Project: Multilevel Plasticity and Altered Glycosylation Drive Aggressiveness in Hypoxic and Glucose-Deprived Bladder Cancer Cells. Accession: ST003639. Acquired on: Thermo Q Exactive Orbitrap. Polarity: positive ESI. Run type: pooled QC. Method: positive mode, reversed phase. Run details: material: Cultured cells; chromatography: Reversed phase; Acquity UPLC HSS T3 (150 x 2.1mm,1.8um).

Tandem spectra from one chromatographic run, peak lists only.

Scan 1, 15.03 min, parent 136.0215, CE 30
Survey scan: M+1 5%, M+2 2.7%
136.0216,"100"
109.0110,"2"

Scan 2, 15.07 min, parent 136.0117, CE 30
109.0113,"100"

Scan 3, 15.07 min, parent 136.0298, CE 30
109.0111,"100"

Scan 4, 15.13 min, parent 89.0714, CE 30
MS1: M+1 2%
72.0452,"100"
89.0717,"6"

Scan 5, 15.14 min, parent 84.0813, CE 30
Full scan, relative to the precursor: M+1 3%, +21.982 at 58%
68.8438,"100"
79.9300,"91"
70.5905,"89"
50.6945,"82"
57.1161,"80"

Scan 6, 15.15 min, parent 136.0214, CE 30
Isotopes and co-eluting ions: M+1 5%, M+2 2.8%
136.0216,"100"
109.0109,"2"

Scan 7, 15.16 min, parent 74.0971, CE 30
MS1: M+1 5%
74.0972,"100"
74.0609,"18"

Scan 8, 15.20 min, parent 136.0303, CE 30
109.0113,"100"

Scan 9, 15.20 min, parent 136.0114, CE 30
109.0109,"100"

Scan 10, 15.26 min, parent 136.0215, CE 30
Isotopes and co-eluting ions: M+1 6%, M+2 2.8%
136.0217,"100"
109.0110,"2"

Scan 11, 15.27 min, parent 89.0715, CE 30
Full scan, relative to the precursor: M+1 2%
72.0451,"100"
89.0715,"7"

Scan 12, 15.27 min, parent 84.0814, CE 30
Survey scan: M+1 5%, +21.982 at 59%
84.0813,"100"
67.5112,"84"
80.6744,"81"
54.2025,"76"

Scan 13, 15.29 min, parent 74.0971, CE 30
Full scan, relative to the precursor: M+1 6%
74.0972,"100"
74.0608,"21"

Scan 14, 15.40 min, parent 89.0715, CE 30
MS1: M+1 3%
72.0452,"100"
89.0716,"8"

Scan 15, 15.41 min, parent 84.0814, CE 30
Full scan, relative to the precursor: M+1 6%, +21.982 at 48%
76.7105,"100"
53.1192,"76"

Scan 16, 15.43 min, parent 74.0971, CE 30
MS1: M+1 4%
74.0972,"100"
74.0608,"22"

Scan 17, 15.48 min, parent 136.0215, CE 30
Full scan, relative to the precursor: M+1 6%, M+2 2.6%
136.0217,"100"
109.0111,"1"

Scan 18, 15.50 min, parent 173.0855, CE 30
165.0326,"100"
103.0331,"78"
159.1035,"73"
165.0016,"69"
173.0866,"65"
76.0227,"49"
50.0451,"42"

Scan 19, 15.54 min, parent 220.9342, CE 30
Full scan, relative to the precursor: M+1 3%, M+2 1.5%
90.9773,"100"
92.6181,"6"
130.6673,"5"
143.0961,"5"
91.5488,"5"
88.4729,"5"
78.6618,"4"
104.3263,"4"
80.8644,"4"
74.3383,"4"

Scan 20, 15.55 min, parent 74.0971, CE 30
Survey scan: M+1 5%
74.0972,"100"
74.0608,"4"

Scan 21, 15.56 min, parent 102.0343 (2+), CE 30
56.9657,"100"
79.0186,"38"
70.0134,"20"
67.5107,"12"
88.0238,"11"
74.0972,"11"
58.5055,"9"
58.0659,"3"

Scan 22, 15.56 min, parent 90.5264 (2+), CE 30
56.9657,"100"
72.0815,"15"
67.5108,"12"
79.0187,"11"
58.5055,"10"
76.5159,"4"
73.0486,"3"
165.0271,"3"

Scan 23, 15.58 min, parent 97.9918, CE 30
87.0047,"100"
56.9657,"79"
74.9984,"30"
77.9996,"28"
72.9379,"27"
71.9410,"18"
65.9931,"7"
86.0071,"4"
56.9431,"3"
84.0034,"2"

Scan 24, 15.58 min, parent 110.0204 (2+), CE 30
87.0047,"100"
113.9640,"75"
77.9995,"26"
86.5062,"25"
112.9671,"23"
131.9744,"16"
74.9984,"6"
72.9379,"6"
77.5010,"6"
87.5063,"6"

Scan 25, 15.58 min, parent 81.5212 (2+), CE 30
56.9657,"100"
65.9943,"45"
63.0072,"14"
71.0297,"14"
67.5107,"13"
70.7939,"11"
64.3439,"11"
106.0015,"11"
64.0151,"10"
129.3126,"10"

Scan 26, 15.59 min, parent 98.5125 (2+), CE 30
113.9640,"100"
87.0046,"90"
56.9656,"63"
112.9670,"33"
86.5062,"26"
131.9744,"24"
72.9378,"23"
77.9993,"20"
74.9982,"18"
71.9410,"16"

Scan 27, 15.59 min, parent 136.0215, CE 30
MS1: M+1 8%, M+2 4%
136.0217,"100"
109.0113,"2"

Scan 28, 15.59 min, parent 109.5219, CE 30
87.0046,"100"
77.9995,"27"
74.9983,"7"
72.9378,"6"
71.9410,"4"
86.0071,"4"
96.0099,"3"
65.9931,"2"

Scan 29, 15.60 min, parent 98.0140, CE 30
87.0047,"100"
56.9657,"50"
77.9995,"23"
72.9379,"20"
74.9983,"15"
71.9410,"13"
65.9932,"6"

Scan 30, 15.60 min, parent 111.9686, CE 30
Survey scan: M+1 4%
89.0025,"100"
71.9410,"76"
88.0048,"63"
70.9425,"43"
79.0186,"41"
56.9657,"40"
98.0078,"39"
97.0099,"24"
70.0134,"14"
70.0408,"10"
